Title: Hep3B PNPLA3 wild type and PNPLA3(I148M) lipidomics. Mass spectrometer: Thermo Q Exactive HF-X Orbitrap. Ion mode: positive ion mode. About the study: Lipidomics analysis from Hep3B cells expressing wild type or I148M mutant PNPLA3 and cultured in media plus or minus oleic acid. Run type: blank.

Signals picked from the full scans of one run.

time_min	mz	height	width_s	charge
0.07	284.207	8.8e4	40	-
0.14	258.206	1.0e5	119	-
0.27	274.201	1.2e5	65	-
1.09	220.934	1.9e5	5	-
1.09	261.961	1.5e5	5	-
1.09	323.931	1.4e5	4	-
1.09	296.971	1.2e5	4	-
1.09	418.880	1.0e5	6	-
1.09	316.002	8.5e4	5	-
1.09	350.892	7.9e4	5	-
1.10	242.035	2.0e5	4	-
1.10	228.007	2.0e5	4	-
1.10	261.066	1.1e5	6	-
2.41	501.086	1.9e5	4	-
2.41	480.157	1.8e5	4	-
2.41	371.101	1.6e5	4	-
2.67	400.321	7.9e4	11	-
2.70	448.839	7.7e4	90	-
2.97	463.342	1.1e5	81	-
3.49	581.187	1.9e5	5	-
3.49	582.209	1.5e5	4	-
3.49	223.064	8.4e4	4	-
3.49	355.070	7.9e4	4	-
4.49	746.672	7.6e4	8	-
4.65	463.844	8.1e4	16	-
4.96	371.101	2.0e5	6	-
4.96	633.150	1.7e5	5	1
4.96	649.124	1.5e5	5	-
4.96	445.120	8.0e4	4	-
5.12	214.236	9.5e4	16	-
5.14	477.358	7.6e4	21	-
5.17	285.217	8.8e4	363	-
5.48	760.664	8.6e4	9	-
5.73	214.242	9.7e4	17	-
6.13	762.554	9.0e4	27	-
6.13	294.242	7.9e4	53	-
6.14	760.664	1.3e5	10	-
6.14	291.253	9.3e4	99	-
6.14	399.308	8.9e4	11	-
6.14	293.173	8.8e4	11	-
6.14	399.358	8.7e4	13	-
6.14	429.240	8.4e4	12	-
6.14	499.372	8.4e4	7	-
6.14	271.190	7.7e4	87	-
6.14	246.133	7.6e4	62	-
6.17	288.253	1.3e5	37	-
6.17	272.222	1.1e5	389	-
6.17	316.248	8.6e4	276	-
6.19	864.625	1.7e5	30	-
6.19	291.272	1.1e5	41	-
6.19	214.243	1.1e5	11	-
6.19	283.263	9.7e4	261	-
6.20	277.216	1.2e5	145	-
6.20	311.294	1.1e5	72	-
6.20	485.356	9.3e4	26	-
6.22	303.308	1.3e5	48	-
6.22	514.422	9.6e4	39	-
6.22	255.232	8.8e4	50	-
6.23	602.474	1.5e5	33	-
6.23	281.247	1.2e5	35	-
6.23	321.240	1.0e5	115	-
6.23	316.284	1.0e5	50	-
6.23	697.645	9.5e4	44	-
6.23	233.153	9.3e4	20	-
6.23	434.323	8.4e4	8	-
6.23	307.189	8.2e4	19	-
6.23	332.331	7.9e4	27	-
6.23	463.844	7.8e4	15	-
6.25	400.378	9.9e4	33	-
6.26	616.462	1.3e5	36	-
6.26	737.559	9.9e4	91	-
6.26	704.513	9.6e4	48	-
6.26	353.341	8.5e4	18	-
6.26	280.263	8.3e4	52	-
6.26	415.253	7.7e4	19	-
6.28	448.337	1.9e5	36	2
6.28	355.320	1.6e5	100	-
6.28	586.452	1.3e5	34	-
6.28	344.316	1.3e5	77	-
6.28	288.180	1.1e5	281	-
6.28	354.285	9.7e4	24	-
6.28	291.194	8.6e4	25	-
6.28	507.369	8.3e4	25	-
6.28	274.165	8.2e4	338	-
6.28	309.227	8.1e4	62	-
6.28	251.154	7.9e4	12	-
6.29	718.528	1.2e5	26	-
6.29	498.400	1.2e5	18	-
6.29	270.243	1.1e5	124	-
6.29	399.308	9.0e4	47	-
6.29	271.169	8.7e4	20	-
6.29	375.322	8.1e4	16	-
6.29	271.227	7.6e4	93	-
6.31	540.410	1.5e5	41	-
6.31	327.289	1.2e5	83	-
6.31	325.272	1.1e5	58	-
6.31	429.240	8.2e4	7	-
6.31	526.454	7.6e4	16	-
6.32	443.334	1.5e5	45	-
6.32	821.602	1.4e5	35	-
